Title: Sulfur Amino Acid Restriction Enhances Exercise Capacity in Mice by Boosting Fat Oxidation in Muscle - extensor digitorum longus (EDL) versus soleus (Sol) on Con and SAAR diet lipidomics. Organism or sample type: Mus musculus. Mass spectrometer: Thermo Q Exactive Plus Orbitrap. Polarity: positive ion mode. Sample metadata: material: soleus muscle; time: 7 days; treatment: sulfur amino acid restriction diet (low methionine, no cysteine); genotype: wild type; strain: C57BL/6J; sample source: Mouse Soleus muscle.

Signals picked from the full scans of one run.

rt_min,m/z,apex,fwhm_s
7.27,357.203,3.9e5,20
7.27,411.273,3.3e5,32
7.27,778.533,2.8e5,13
7.27,558.420,2.6e5,8
7.27,344.279,2.4e5,7
7.27,377.166,2.3e5,10
7.27,327.216,2.2e5,29
7.27,452.373,2.1e5,13
7.27,734.507,1.8e5,10
7.29,253.179,1.3e6,10
7.29,307.226,1.2e6,21
7.29,313.216,1.1e6,13
7.29,305.211,8.5e5,78
7.29,848.629,7.3e5,11
7.29,269.164,6.9e5,8
7.29,768.476,4.1e5,8
7.29,644.494,4.0e5,7
7.29,498.378,3.5e5,67
7.29,406.279,2.9e5,39
7.29,586.394,2.6e5,48
7.29,756.520,2.2e5,11
7.29,423.272,1.8e5,11
7.29,572.342,1.8e5,8
7.32,293.247,1.7e6,17
7.32,423.213,1.3e6,14
7.32,680.424,8.5e5,11
7.32,724.450,6.7e5,11
7.32,281.189,6.0e5,11
7.32,484.363,4.6e5,64
7.32,341.174,3.9e5,13
7.32,327.252,3.2e5,17
7.32,514.394,2.9e5,8
7.32,496.363,2.6e5,49
7.32,393.262,2.4e5,52
7.34,556.441,1.1e6,11
7.34,636.398,8.7e5,11
7.34,363.170,7.7e5,8
7.34,600.468,7.4e5,10
7.34,325.179,4.0e5,7
7.34,446.289,3.4e5,11
7.34,517.320,2.6e5,17
7.34,593.375,2.6e5,7
7.34,570.400,2.2e5,41
7.34,549.348,2.1e5,14
7.34,347.185,1.9e5,7
7.36,310.201,1.6e6,10
7.36,251.164,1.4e6,20
7.36,512.415,1.3e6,10
7.36,367.284,1.2e6,13
7.36,384.310,7.5e5,14
7.36,353.268,7.0e5,32
7.36,422.274,5.4e5,15
7.36,468.404,4.2e5,14
7.36,349.236,3.6e5,38
7.36,812.427,3.5e5,15
7.36,660.352,3.5e5,10
7.36,349.273,3.1e5,60
7.36,512.394,2.7e5,79
7.36,466.389,2.2e5,10
7.36,572.415,1.9e5,43
7.39,468.389,1.6e6,11
7.39,339.252,1.6e6,13
7.39,504.319,1.4e6,10
7.39,361.234,1.1e6,14
7.39,424.362,1.1e6,10
7.39,454.388,1.1e6,10
7.39,410.326,1.1e6,11
7.39,408.347,9.6e5,10
7.39,424.341,9.6e5,10
7.39,438.357,8.5e5,13
7.39,381.299,8.3e5,11
7.39,394.331,7.5e5,10
7.39,261.148,7.3e5,10
7.39,448.269,7.2e5,13
7.39,356.279,6.7e5,13
7.39,311.257,6.4e5,18
7.39,380.336,6.2e5,11
7.39,431.242,6.2e5,14
7.39,379.283,5.9e5,21
7.39,695.449,5.5e5,7
7.39,470.368,4.0e5,10
7.39,420.347,4.0e5,25
7.39,343.224,3.9e5,8
7.39,279.195,3.9e5,27
7.39,422.362,3.8e5,8
7.39,704.514,3.6e5,10
7.39,542.405,3.2e5,70
7.39,366.300,3.1e5,42
7.39,369.299,2.9e5,15
7.39,558.400,2.9e5,59
7.39,407.335,2.8e5,10
7.39,473.344,2.6e5,6
7.39,452.336,2.6e5,32
7.39,510.379,2.5e5,45
7.39,496.399,2.4e5,79
7.39,429.318,2.4e5,8
7.39,516.389,2.2e5,60
7.39,584.415,2.2e5,36
7.39,618.421,2.2e5,31
7.39,453.224,2.1e5,10
7.39,540.353,1.9e5,36
7.39,614.426,1.8e5,34
7.39,674.447,1.8e5,14
7.41,434.274,1.0e6,20
7.41,412.341,6.5e5,17
7.41,363.310,6.3e5,11
7.41,377.266,6.2e5,10
7.41,400.341,5.7e5,11
7.41,906.672,5.6e5,10
7.41,297.082,4.7e5,8
7.41,423.241,4.2e5,10
7.41,428.373,4.1e5,11
7.41,796.541,3.9e5,8
7.41,486.378,3.8e5,66
7.41,336.310,3.7e5,13
7.41,445.222,3.6e5,13
7.41,426.342,3.4e5,10
7.41,678.442,2.7e5,10
7.41,385.237,2.4e5,7
7.41,482.383,2.4e5,68
7.41,409.294,2.3e5,46
7.41,602.426,2.2e5,36
7.41,461.297,2.1e5,6
7.41,375.193,1.9e5,7
7.41,586.431,1.9e5,35
7.41,424.305,1.8e5,6
7.43,275.237,6.1e5,14
7.43,255.231,6.0e5,13
7.43,309.278,6.0e5,11
7.43,291.268,5.2e5,10
7.43,660.489,4.0e5,15
7.43,382.316,3.6e5,18
7.43,500.336,2.8e5,15
7.43,253.143,2.7e5,10
7.43,411.310,2.7e5,38
7.43,423.310,2.2e5,31
7.43,588.410,2.0e5,36
7.43,375.213,1.9e5,21
7.46,354.263,1.7e6,11
7.46,287.200,1.5e6,52
7.46,376.232,1.3e6,14
7.46,416.336,1.1e6,18
7.46,440.336,1.1e6,17
7.46,323.257,7.5e5,49
7.46,329.174,7.5e5,13
7.46,376.284,6.2e5,10
7.46,752.515,5.0e5,7
7.46,616.462,5.0e5,14
7.46,472.363,4.8e5,73
7.46,634.416,4.0e5,21
7.46,334.209,2.1e5,7
7.48,307.263,1.2e6,18
7.48,358.294,1.1e6,13
7.48,708.488,7.7e5,10
7.48,364.284,3.5e5,10
7.48,393.299,2.6e5,62
7.48,350.269,2.3e5,7
7.48,365.289,2.1e5,13
7.48,721.413,1.9e5,7
7.48,534.239,1.7e5,6
7.50,267.174,1.1e6,11
7.50,284.177,5.3e5,8
7.50,406.331,5.2e5,13
7.50,403.201,4.5e5,8
7.50,392.315,3.4e5,11
7.50,309.326,2.6e5,7
7.50,556.420,2.2e5,68
7.50,344.315,2.2e5,11
7.53,275.164,1.6e6,10
7.53,327.077,1.5e6,8
7.53,483.271,1.5e6,11
7.53,422.326,1.2e6,14
7.53,338.232,1.1e6,10
7.53,269.190,1.0e6,20
7.53,313.179,9.7e5,18
7.53,301.179,8.7e5,14
7.53,366.263,5.8e5,8
7.53,572.436,5.5e5,11
7.53,380.279,4.3e5,10
7.53,964.714,3.3e5,11
7.53,257.153,3.2e5,29
7.53,506.347,2.3e5,7
7.53,422.289,2.1e5,8
7.53,407.277,2.1e5,25
7.55,664.462,1.1e6,10
7.55,461.289,8.0e5,11
7.55,267.231,7.1e5,15
7.55,271.169,6.2e5,24
7.55,309.242,5.9e5,38
7.55,425.325,5.2e5,13
7.55,307.093,5.1e5,8
7.55,362.268,4.3e5,11
7.55,446.326,4.2e5,10
7.55,372.329,3.4e5,15
7.55,419.242,3.1e5,27
7.55,363.250,2.7e5,21
7.55,417.340,2.5e5,15
7.55,370.331,2.4e5,46
7.55,321.263,2.3e5,7
7.55,538.410,1.7e5,14
